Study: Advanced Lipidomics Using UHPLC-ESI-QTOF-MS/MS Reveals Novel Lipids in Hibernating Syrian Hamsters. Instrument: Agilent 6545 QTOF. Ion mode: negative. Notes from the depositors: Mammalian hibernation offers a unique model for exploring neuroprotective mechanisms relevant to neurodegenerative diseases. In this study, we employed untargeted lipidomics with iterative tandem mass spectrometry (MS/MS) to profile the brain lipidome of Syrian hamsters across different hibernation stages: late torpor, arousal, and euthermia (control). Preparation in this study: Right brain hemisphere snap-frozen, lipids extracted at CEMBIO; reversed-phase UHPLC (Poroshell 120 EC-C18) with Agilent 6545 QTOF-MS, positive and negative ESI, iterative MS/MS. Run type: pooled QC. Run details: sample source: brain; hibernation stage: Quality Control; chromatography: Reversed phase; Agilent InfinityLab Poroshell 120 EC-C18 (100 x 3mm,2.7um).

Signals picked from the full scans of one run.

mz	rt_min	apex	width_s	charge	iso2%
306.218	10.09	7.7e2	20	-	-
904.618	10.10	3.4e3	11	-	-
1534.082	10.10	2.7e3	9	1	51
1556.065	10.10	2.5e3	9	1	59
666.296	10.10	2.3e3	14	-	-
1095.553	10.10	1.9e3	14	-	-
824.497	10.10	1.7e3	12	1	42
636.540	10.10	1.2e3	12	-	-
726.318	10.10	1.2e3	16	-	-
562.312	10.10	8.3e2	13	-	-
873.539	10.11	1.2e3	14	-	-
748.299	10.11	1.1e3	16	-	-
886.494	10.11	9.6e2	14	1	-
906.500	10.11	7.8e2	8	-	-
305.214	10.12	3.8e3	20	-	-
956.540	10.12	1.8e3	14	1	-
946.532	10.12	1.2e3	15	1	-
808.320	10.12	9.3e2	14	-	-
665.516	10.12	8.8e2	11	-	-
905.621	10.13	2.2e3	10	-	-
776.551	10.13	1.1e3	14	-	-
277.183	10.14	5.9e3	21	-	-
970.626	10.14	5.8e3	11	1	21
644.314	10.14	1.4e3	15	-	-
1038.541	10.14	1.1e3	16	1	-
870.522	10.14	1.1e3	12	1	-
933.549	10.14	8.5e2	8	-	-
1094.550	10.14	2.7e3	16	-	-
741.542	10.14	1.0e3	9	-	-
1052.629	10.16	1.6e3	11	1	-
775.611	10.16	1.0e3	14	-	-
856.546	10.16	8.4e2	13	-	-
774.543	10.17	4.5e3	13	1	-
642.566	10.17	1.1e3	11	1	-
764.580	10.18	4.4e3	9	1	-
842.596	10.18	2.5e3	8	1	-
794.612	10.18	1.9e3	8	1	-
912.498	10.18	1.3e3	15	1	-
294.179	10.18	1.0e3	16	-	-
813.622	10.19	1.6e3	9	-	-
814.619	10.19	6.1e3	8	1	-
728.603	10.19	3.3e3	9	1	-
871.627	10.19	1.1e3	14	-	-
860.553	10.19	9.3e2	8	1	-
1176.551	10.20	1.1e3	15	-	-
782.569	10.20	8.8e2	12	1	-
625.559	10.21	1.4e3	15	1	-
171.138	10.21	8.4e2	19	-	-
468.281	10.22	3.8e3	9	-	-
870.623	10.22	2.0e3	13	-	-
171.065	10.22	1.7e3	58	-	-
101.060	10.22	9.3e2	9	-	-
803.627	10.23	1.3e3	12	1	-
752.549	10.23	1.2e3	15	-	-
467.409	10.23	8.5e2	10	-	-
636.555	10.23	8.4e2	7	-	-
952.627	10.24	8.1e2	9	-	-
580.530	10.24	1.1e3	9	-	-
640.550	10.24	7.9e2	11	1	-
832.546	10.25	1.6e3	17	1	-
643.525	10.25	7.6e2	9	-	-
624.556	10.28	3.4e3	17	-	-
793.557	10.29	2.9e3	17	1	-
178.944	10.29	1.2e3	8	-	-
807.594	10.30	1.5e3	11	1	-
792.553	10.31	6.2e3	16	-	-
806.590	10.33	2.8e3	11	-	-
696.548	10.33	8.6e2	33	-	-
180.939	10.34	8.9e2	48	-	-
627.530	10.34	8.4e2	13	-	-
776.579	10.34	2.1e3	14	1	-
551.011	10.34	8.8e2	22	-	-
782.614	10.36	1.8e3	10	-	-
695.546	10.37	1.5e3	38	-	-
174.953	10.37	8.4e2	33	-	-
305.022	10.39	2.3e3	60	-	-
120.039	10.39	9.9e2	88	-	-
176.949	10.39	1.1e3	63	-	-
429.014	10.40	1.3e3	36	-	-
783.617	10.40	9.1e2	13	-	-
265.007	10.40	8.7e2	33	-	-
168.971	10.41	4.4e3	84	-	-
942.005	10.41	9.2e2	65	-	-
170.832	10.42	1.3e3	21	-	-
796.585	10.43	1.2e3	13	-	-
160.933	10.43	8.0e2	18	-	-
1006.008	10.44	1.4e3	33	-	-
306.995	10.44	1.1e3	23	-	-
715.973	10.44	1.6e3	70	-	-
102.974	10.45	8.2e2	17	-	-
765.528	10.46	1.7e3	10	-	-
387.025	10.47	3.3e3	42	-	-
469.026	10.48	2.2e3	40	-	-
149.978	10.48	2.2e3	51	-	-
116.972	10.48	1.1e3	30	-	-
102.965	10.49	1.5e3	55	-	-
808.629	10.49	1.2e3	12	-	-
156.942	10.49	1.2e3	25	-	-
168.835	10.49	1.1e3	17	-	-
962.621	10.49	9.8e2	9	1	39
675.021	10.49	9.7e2	29	-	-
345.014	10.49	9.7e2	24	-	-
143.991	10.50	1.8e3	22	-	-
228.938	10.50	1.5e3	28	-	-
364.957	10.50	8.0e2	19	-	-
908.638	10.51	3.0e3	10	-	-
146.967	10.51	1.4e3	30	-	-
729.547	10.51	9.9e2	11	1	-
800.624	10.52	1.7e3	8	-	-
717.007	10.52	7.6e2	31	-	-
347.010	10.53	2.9e3	36	-	-
172.830	10.54	1.4e3	21	-	-
142.019	10.54	9.7e2	27	-	-
183.004	10.54	1.2e3	33	-	-
909.639	10.55	7.7e2	11	1	-
409.404	10.56	3.7e3	36	-	-
223.019	10.56	1.8e3	42	-	-
988.635	10.56	1.1e3	10	-	-
511.016	10.57	2.5e3	34	-	-
593.019	10.57	2.2e3	33	1	-
551.014	10.57	8.5e2	10	-	-
427.017	10.58	1.0e3	32	-	-
801.627	10.58	8.7e2	11	-	-
134.894	10.58	8.1e2	20	-	-
468.281	10.59	2.5e3	8	-	-
182.970	10.59	1.3e3	26	-	-
147.004	10.60	1.9e3	55	-	-
941.003	10.61	5.1e3	94	-	-
638.563	10.61	7.7e2	9	-	-
167.975	10.62	1.7e3	53	-	-
352.998	10.62	1.0e3	24	-	-
802.595	10.63	1.8e3	13	1	-
410.407	10.63	1.2e3	39	-	-
636.556	10.64	5.4e3	12	-	-
439.320	10.64	1.1e3	14	-	-
612.512	10.64	1.0e3	8	1	-
172.997	10.64	8.6e2	38	-	-
639.531	10.65	2.0e3	11	1	-
158.938	10.66	1.1e3	37	-	-
690.528	10.66	8.3e2	13	-	-
637.560	10.67	2.6e3	11	-	-
914.610	10.68	1.9e3	16	1	-
779.598	10.68	1.7e3	10	-	-
996.611	10.68	1.0e3	15	1	-
600.288	10.69	7.6e2	10	-	-
914.549	10.69	3.9e3	11	-	-
996.552	10.69	2.0e3	10	-	-
622.271	10.70	1.1e3	10	-	-
540.267	10.70	9.6e2	8	-	-
778.594	10.72	3.0e3	14	-	-
674.512	10.72	2.0e3	10	1	16
915.552	10.72	2.0e3	14	1	-
891.596	10.72	1.3e3	11	-	-
835.528	10.72	9.5e2	15	-	-
1078.554	10.73	1.2e3	10	-	-
997.555	10.73	1.0e3	10	-	-
725.533	10.74	8.5e2	9	-	-
860.599	10.74	8.5e2	17	-	-
517.297	10.75	1.4e3	29	-	-
789.550	10.78	8.2e2	6	-	-
225.160	10.79	3.8e3	237	-	-
791.544	10.79	3.4e3	13	-	-
399.269	10.80	2.4e3	242	1	-
119.923	10.80	2.1e3	66	-	-
818.563	10.82	6.5e3	11	1	18
896.538	10.82	1.1e3	13	-	-
500.454	10.82	9.5e2	10	-	-
869.559	10.83	2.6e3	12	1	18
1102.554	10.83	2.3e3	11	-	-
842.585	10.83	1.4e3	12	-	-
872.525	10.83	1.0e3	13	1	34
840.576	10.83	1.0e3	55	-	-
755.565	10.83	9.5e2	17	-	-
814.306	10.83	9.4e2	13	1	-
920.504	10.83	9.3e2	10	1	-
650.301	10.84	2.1e3	11	1	-
732.304	10.84	1.7e3	9	-	-
793.544	10.84	1.5e3	13	-	-
628.320	10.84	1.4e3	11	-	-
1046.546	10.84	9.3e2	11	-	-
1020.552	10.84	4.3e3	11	1	-
499.450	10.84	2.7e3	10	-	-
882.541	10.84	2.6e3	11	1	-
859.531	10.84	2.0e3	7	-	-
710.322	10.84	1.5e3	11	1	-
964.544	10.84	1.2e3	12	1	-
893.622	10.85	4.9e3	10	1	-
918.633	10.85	2.3e3	11	1	-
832.502	10.85	1.1e3	9	-	-
978.541	10.85	9.9e2	11	1	-
792.325	10.85	9.5e2	13	1	-
1103.558	10.86	1.5e3	11	-	-
1184.556	10.86	9.8e2	10	1	-
881.543	10.86	7.9e2	9	-	-
821.576	10.86	7.7e2	15	-	-
116.928	10.87	2.6e3	75	-	-
878.528	10.87	8.4e2	11	-	-
172.956	10.88	8.6e2	6	-	-
568.298	10.89	1.4e3	11	-	-
870.622	10.89	1.3e3	16	1	-
